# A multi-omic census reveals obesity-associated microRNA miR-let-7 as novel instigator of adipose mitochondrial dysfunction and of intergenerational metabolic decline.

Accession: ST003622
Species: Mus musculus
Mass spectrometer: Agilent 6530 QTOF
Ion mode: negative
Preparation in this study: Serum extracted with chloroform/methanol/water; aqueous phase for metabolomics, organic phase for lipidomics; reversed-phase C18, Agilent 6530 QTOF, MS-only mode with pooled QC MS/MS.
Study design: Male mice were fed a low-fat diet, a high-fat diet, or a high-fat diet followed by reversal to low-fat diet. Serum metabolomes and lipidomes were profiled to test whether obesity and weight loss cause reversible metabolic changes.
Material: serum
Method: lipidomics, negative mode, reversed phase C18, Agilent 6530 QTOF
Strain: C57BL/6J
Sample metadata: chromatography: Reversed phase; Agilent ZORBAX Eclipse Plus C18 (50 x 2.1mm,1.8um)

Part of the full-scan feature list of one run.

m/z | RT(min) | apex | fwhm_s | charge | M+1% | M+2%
828.519 | 5.71 | 1.2e4 | 7 | 1 | 51 | -
722.514 | 5.74 | 3.6e4 | 7 | 1 | 47 | -
804.518 | 5.74 | 7.0e3 | 7 | 1 | 48 | 25
852.612 | 5.74 | 5.9e3 | 7 | 1 | 59 | 22
1090.617 | 5.74 | 3.2e3 | 10 | 1 | 59 | 27
536.506 | 5.75 | 3.9e3 | 7 | 1 | 45 | -
596.527 | 5.76 | 3.1e4 | 6 | 1 | 39 | 11
748.528 | 5.77 | 3.9e4 | 10 | 1 | 47 | 13
926.610 | 5.77 | 3.0e4 | 9 | 1 | 55 | 19
1008.612 | 5.77 | 7.9e3 | 11 | 1 | 55 | 22
830.544 | 5.77 | 6.8e3 | 12 | 1 | 52 | -
1002.597 | 5.78 | 3.5e3 | 10 | 1 | 56 | -
770.572 | 5.79 | 4.9e3 | 9 | 1 | 50 | -
844.608 | 5.80 | 2.7e5 | 8 | 1 | 50 | 14
898.586 | 5.80 | 3.0e3 | 11 | 1 | 56 | -
1630.194 | 5.80 | 3.0e3 | 6 | 1 | 99 | 58
724.527 | 5.81 | 8.6e3 | 10 | 1 | 44 | -
974.610 | 5.84 | 4.2e3 | 9 | - | - | -
772.531 | 5.85 | 1.4e4 | 7 | 1 | 47 | -
832.602 | 5.85 | 4.1e3 | 13 | 1 | 47 | 24
892.607 | 5.86 | 3.6e4 | 8 | 1 | 57 | -
868.608 | 5.87 | 1.4e5 | 8 | 1 | 52 | -
950.610 | 5.87 | 1.7e4 | 9 | 1 | 57 | -
794.571 | 5.88 | 3.1e3 | 9 | 1 | 53 | -
547.438 | 5.90 | 4.5e3 | 6 | 1 | 38 | -
591.428 | 5.91 | 9.5e3 | 6 | 1 | 41 | 15
156.999 | 5.91 | 5.7e3 | 68 | - | - | -
1032.613 | 5.91 | 5.3e3 | 9 | 1 | 57 | -
804.612 | 5.93 | 4.2e3 | 8 | 1 | 56 | -
489.396 | 5.94 | 4.5e3 | 7 | 1 | 39 | -
872.623 | 5.95 | 3.0e3 | 4 | - | - | -
742.540 | 5.98 | 2.4e4 | 7 | 1 | 48 | 14
824.544 | 5.98 | 4.7e3 | 8 | 1 | 59 | -
820.604 | 5.99 | 9.1e3 | 8 | 1 | 52 | 17
894.619 | 6.00 | 9.4e3 | 16 | 1 | 49 | 20
449.362 | 6.00 | 4.1e3 | 15 | - | - | -
598.541 | 6.01 | 4.6e3 | 8 | 1 | 46 | 14
843.659 | 6.02 | 6.8e3 | 15 | - | - | -
367.361 | 6.03 | 2.3e4 | 13 | 1 | 26 | 7
790.539 | 6.03 | 1.5e4 | 7 | 1 | 51 | 20
563.441 | 6.03 | 4.1e3 | 9 | 1 | 45 | -
766.540 | 6.05 | 5.0e4 | 7 | 1 | 46 | 15
848.547 | 6.05 | 9.7e3 | 7 | 1 | 51 | 19
952.625 | 6.06 | 6.8e3 | 9 | 1 | 55 | 27
870.623 | 6.08 | 3.9e4 | 9 | 1 | 52 | 18
700.529 | 6.08 | 3.7e3 | 8 | 1 | 51 | -
473.402 | 6.09 | 4.5e4 | 13 | 1 | 34 | 8
1034.626 | 6.09 | 3.5e3 | 8 | - | - | -
561.454 | 6.11 | 4.9e3 | 6 | 1 | 40 | -
565.448 | 6.13 | 3.0e3 | 7 | 1 | 42 | -
858.623 | 6.15 | 6.5e3 | 8 | 1 | 56 | -
239.099 | 6.19 | 4.8e3 | 84 | - | - | -
1010.628 | 6.19 | 4.8e3 | 9 | 1 | 62 | -
846.623 | 6.20 | 7.0e4 | 9 | 1 | 50 | 16
870.656 | 6.20 | 9.8e3 | 8 | - | - | -
928.626 | 6.21 | 1.1e4 | 9 | 1 | 59 | 20
882.624 | 6.21 | 3.1e3 | 12 | 1 | 49 | -
869.673 | 6.24 | 1.4e4 | 7 | - | - | -
915.600 | 6.24 | 9.2e3 | 6 | 1 | 62 | 20
969.610 | 6.24 | 3.7e3 | 6 | 1 | 67 | 36
381.376 | 6.29 | 7.2e3 | 19 | 1 | 30 | -
754.620 | 6.29 | 7.0e3 | 8 | 1 | 56 | -
814.641 | 6.29 | 6.8e3 | 7 | 1 | 47 | -
487.381 | 6.29 | 1.0e4 | 8 | 1 | 36 | 11
854.627 | 6.29 | 3.3e3 | 9 | 1 | 64 | -
113.074 | 6.29 | 3.0e3 | 66 | - | - | -
561.454 | 6.34 | 5.3e3 | 7 | 1 | 46 | -
726.544 | 6.35 | 7.9e3 | 7 | 1 | 49 | -
857.670 | 6.35 | 5.4e3 | 9 | - | - | -
858.659 | 6.36 | 2.9e3 | 3 | - | - | -
774.545 | 6.38 | 4.1e4 | 7 | 1 | 50 | -
922.659 | 6.38 | 4.3e3 | 7 | - | - | -
744.555 | 6.38 | 4.0e3 | 8 | 1 | 46 | 19
856.551 | 6.39 | 7.9e3 | 6 | 1 | 56 | -
780.636 | 6.39 | 1.7e4 | 7 | 1 | 53 | 16
840.656 | 6.39 | 1.4e4 | 7 | 1 | 54 | -
291.197 | 6.40 | 3.0e3 | 3 | - | - | -
728.559 | 6.41 | 7.9e3 | 7 | - | - | -
750.545 | 6.42 | 3.3e4 | 7 | 1 | 49 | -
832.548 | 6.42 | 6.3e3 | 8 | 1 | 53 | -
816.651 | 6.44 | 1.1e4 | 5 | 1 | 57 | -
729.563 | 6.44 | 3.6e3 | 7 | 1 | 34 | -
776.559 | 6.45 | 3.4e4 | 8 | 1 | 49 | -
858.566 | 6.46 | 7.1e3 | 8 | 1 | 54 | -
752.559 | 6.47 | 1.7e4 | 8 | 1 | 48 | -
624.558 | 6.48 | 4.4e3 | 7 | 1 | 45 | -
834.563 | 6.48 | 3.7e3 | 8 | 1 | 54 | 19
872.640 | 6.49 | 1.1e4 | 16 | 1 | 57 | 20
621.475 | 6.50 | 5.7e3 | 17 | 1 | 45 | -
842.671 | 6.54 | 2.1e4 | 7 | 1 | 56 | 21
896.643 | 6.57 | 5.5e3 | 9 | 1 | 57 | -
920.642 | 6.58 | 4.4e3 | 9 | - | - | -
605.480 | 6.58 | 2.5e4 | 7 | 1 | 37 | 10
927.678 | 6.60 | 5.2e3 | 8 | 1 | 59 | 26
845.675 | 6.61 | 2.4e4 | 7 | 1 | 55 | 19
806.651 | 6.61 | 1.2e4 | 7 | 1 | 54 | 17
866.672 | 6.61 | 8.6e3 | 7 | 1 | 57 | 24
778.572 | 6.61 | 5.3e3 | 17 | 1 | 51 | -
768.635 | 6.65 | 4.7e3 | 8 | 1 | 53 | 18
800.662 | 6.66 | 1.2e4 | 7 | 1 | 58 | 21
